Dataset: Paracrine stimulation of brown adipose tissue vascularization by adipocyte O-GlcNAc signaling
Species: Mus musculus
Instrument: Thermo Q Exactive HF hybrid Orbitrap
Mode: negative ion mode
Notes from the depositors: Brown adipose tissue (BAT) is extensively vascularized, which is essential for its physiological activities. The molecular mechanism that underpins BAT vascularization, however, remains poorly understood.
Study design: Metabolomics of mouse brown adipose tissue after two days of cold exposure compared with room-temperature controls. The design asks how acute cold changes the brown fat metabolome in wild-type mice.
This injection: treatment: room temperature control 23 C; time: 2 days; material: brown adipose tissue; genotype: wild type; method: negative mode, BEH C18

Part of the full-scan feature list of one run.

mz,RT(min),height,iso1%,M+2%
112.9857,4.12,1.8e5,-,-
75.0087,4.12,9.0e4,-,-
126.9051,4.12,5.4e4,-,-
571.3465,4.12,2.0e4,-,-
161.0457,4.13,9.6e4,-,-
119.9470,4.13,7.3e4,-,-
101.0244,4.14,1.0e5,-,-
99.0088,4.15,1.6e4,-,-
212.9791,4.16,2.4e5,7,-
75.0087,4.16,9.3e4,-,-
191.9463,4.16,6.9e4,-,-
100.9336,4.18,3.7e4,-,-
297.9566,4.19,2.7e4,-,-
119.9470,4.19,7.8e4,-,-
130.9923,4.20,8.3e4,-,-
124.0404,4.20,7.3e4,-,-
145.0507,4.20,1.7e4,-,-
321.0913,4.21,1.4e4,-,-
161.0457,4.22,9.8e4,-,-
200.0928,4.23,1.3e4,-,-
342.0877,4.24,3.7e4,-,-
134.0473,4.24,2.6e4,-,-
200.1292,4.25,4.9e4,10,-
371.2299,4.25,2.4e4,21,-
145.0507,4.25,1.7e4,-,-
75.0087,4.26,1.0e5,-,-
784.1532,4.27,1.9e4,37,-
358.1983,4.28,2.3e4,14,-
243.1711,4.29,1.8e4,-,-
359.1247,4.29,1.3e4,-,-
112.9857,4.30,2.0e5,-,-
143.9157,4.30,4.5e4,-,-
99.0087,4.30,1.4e4,-,-
94.0298,4.31,2.3e4,-,-
495.1951,4.31,1.7e4,43,-
112.9857,4.33,2.1e5,-,-
250.1083,4.33,4.3e4,14,-
259.1383,4.33,1.7e4,-,-
245.1505,4.33,1.4e4,-,-
294.1506,4.34,1.7e4,-,-
372.9014,4.34,1.4e4,-,-
75.0087,4.34,9.0e4,-,-
151.0401,4.35,1.9e4,-,-
209.1295,4.36,3.5e4,13,-
75.0087,4.37,8.9e4,-,-
182.9886,4.38,2.2e4,-,-
101.0244,4.39,9.1e4,-,-
281.1075,4.39,2.5e4,-,-
236.0960,4.39,2.3e4,-,-
179.0561,4.39,1.7e4,-,-
145.0507,4.39,1.6e4,-,-
633.2050,4.40,2.3e4,25,-
530.7133,4.40,1.3e4,49,-
119.9470,4.40,8.5e4,-,-
163.0766,4.40,1.4e4,-,-
204.0665,4.42,1.6e4,-,-
99.0087,4.42,1.3e4,-,-
129.9759,4.43,1.0e5,-,-
161.0457,4.44,1.0e5,-,-
145.0507,4.44,1.6e4,-,-
112.9857,4.45,2.1e5,-,-
285.0799,4.45,1.1e5,15,4
101.0244,4.45,9.8e4,-,-
307.0620,4.45,1.4e4,-,-
135.0453,4.46,3.7e4,-,-
213.0768,4.46,1.3e4,-,-
438.1266,4.46,3.1e5,17,2
421.1364,4.46,2.5e5,17,3
411.1077,4.46,2.1e5,17,31
255.0886,4.46,2.1e5,12,-
375.1310,4.46,1.9e5,17,-
143.0714,4.46,2.5e4,-,-
75.0087,4.48,1.0e5,-,-
191.9463,4.48,6.8e4,-,-
358.1983,4.48,3.0e4,23,-
145.0507,4.48,1.6e4,-,-
119.9470,4.49,6.9e4,-,-
88.0404,4.49,3.4e4,-,-
329.1063,4.53,3.7e4,26,-
179.0561,4.53,1.8e4,-,-
436.1108,4.55,3.4e4,18,-
208.9364,4.55,1.8e4,-,-
145.0507,4.55,1.7e4,-,-
373.1153,4.55,1.3e4,-,-
243.1711,4.56,3.5e4,-,-
409.0920,4.56,2.2e4,20,31
252.1439,4.56,1.4e4,-,-
243.1136,4.56,3.5e4,16,-
145.0507,4.57,1.7e4,-,-
259.1384,4.57,1.5e4,-,-
126.9051,4.58,5.7e4,-,-
250.1083,4.58,4.7e4,17,-
129.9758,4.59,1.1e5,-,-
307.1621,4.62,1.5e4,-,-
290.1719,4.62,1.5e4,-,-
150.0561,4.62,3.6e4,10,-
129.9758,4.63,1.1e5,-,-
171.1028,4.63,6.9e4,12,-
181.9175,4.63,1.7e4,-,-
101.0244,4.64,9.4e4,-,-
